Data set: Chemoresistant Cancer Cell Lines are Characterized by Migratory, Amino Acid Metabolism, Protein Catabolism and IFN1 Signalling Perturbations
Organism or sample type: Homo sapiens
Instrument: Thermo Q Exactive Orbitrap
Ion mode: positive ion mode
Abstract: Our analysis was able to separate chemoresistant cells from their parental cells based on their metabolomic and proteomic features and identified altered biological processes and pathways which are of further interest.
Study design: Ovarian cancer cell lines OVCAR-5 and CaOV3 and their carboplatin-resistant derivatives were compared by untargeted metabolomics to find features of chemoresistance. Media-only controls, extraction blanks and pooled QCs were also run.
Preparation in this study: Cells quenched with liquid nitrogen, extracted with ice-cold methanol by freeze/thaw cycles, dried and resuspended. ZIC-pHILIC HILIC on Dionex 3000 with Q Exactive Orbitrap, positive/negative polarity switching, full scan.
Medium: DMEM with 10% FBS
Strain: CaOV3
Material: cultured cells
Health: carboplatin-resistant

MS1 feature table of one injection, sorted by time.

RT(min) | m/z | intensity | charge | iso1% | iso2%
3.81 | 291.1163 | 1.3e6 | - | - | -
3.81 | 690.5395 | 1.1e6 | - | - | -
3.81 | 589.6461 | 9.3e5 | - | - | -
3.83 | 494.3249 | 2.9e6 | - | - | -
3.83 | 715.3985 | 9.8e5 | - | - | -
3.84 | 288.2898 | 2.0e6 | - | - | -
3.84 | 1048.7020 | 1.7e6 | - | - | -
3.84 | 720.5639 | 1.7e6 | - | - | -
3.84 | 204.1056 | 8.9e5 | - | - | -
3.86 | 686.2311 | 5.2e6 | - | - | -
3.86 | 341.2628 | 2.0e6 | - | - | -
3.86 | 307.1113 | 1.8e6 | - | - | -
3.86 | 481.3484 | 1.0e6 | - | - | -
3.87 | 380.1636 | 3.3e6 | 1 | 33 | -
3.87 | 1020.6709 | 1.5e6 | - | - | -
3.89 | 466.3295 | 2.4e6 | - | - | -
3.89 | 691.1855 | 2.2e6 | - | - | -
3.89 | 144.9940 | 1.6e6 | - | - | -
3.89 | 408.3244 | 1.4e6 | - | - | -
3.89 | 189.0693 | 1.2e6 | - | - | -
3.89 | 163.1329 | 1.2e6 | - | - | -
3.89 | 813.6853 | 9.3e5 | - | - | -
3.89 | 409.2922 | 8.9e5 | - | - | -
3.90 | 91.0547 | 4.7e6 | - | - | -
3.90 | 114.0372 | 4.2e6 | - | - | -
3.90 | 251.1855 | 3.4e6 | - | - | -
3.90 | 687.2332 | 2.5e6 | 1 | 32 | -
3.90 | 211.0967 | 2.5e6 | - | - | -
3.90 | 680.5773 | 1.9e6 | - | - | -
3.90 | 91.0515 | 1.6e6 | - | - | -
3.90 | 373.0620 | 1.3e6 | - | - | -
3.90 | 294.1522 | 1.1e6 | - | - | -
3.90 | 92.0583 | 1.0e6 | - | - | -
3.90 | 147.9781 | 9.3e5 | - | - | -
3.92 | 149.0598 | 2.9e6 | - | - | -
3.92 | 130.9666 | 1.1e6 | - | - | -
3.93 | 396.3110 | 1.9e6 | - | - | -
3.93 | 450.3824 | 1.1e6 | - | - | -
3.93 | 289.2544 | 9.6e5 | - | - | -
3.93 | 403.3515 | 9.1e5 | - | - | -
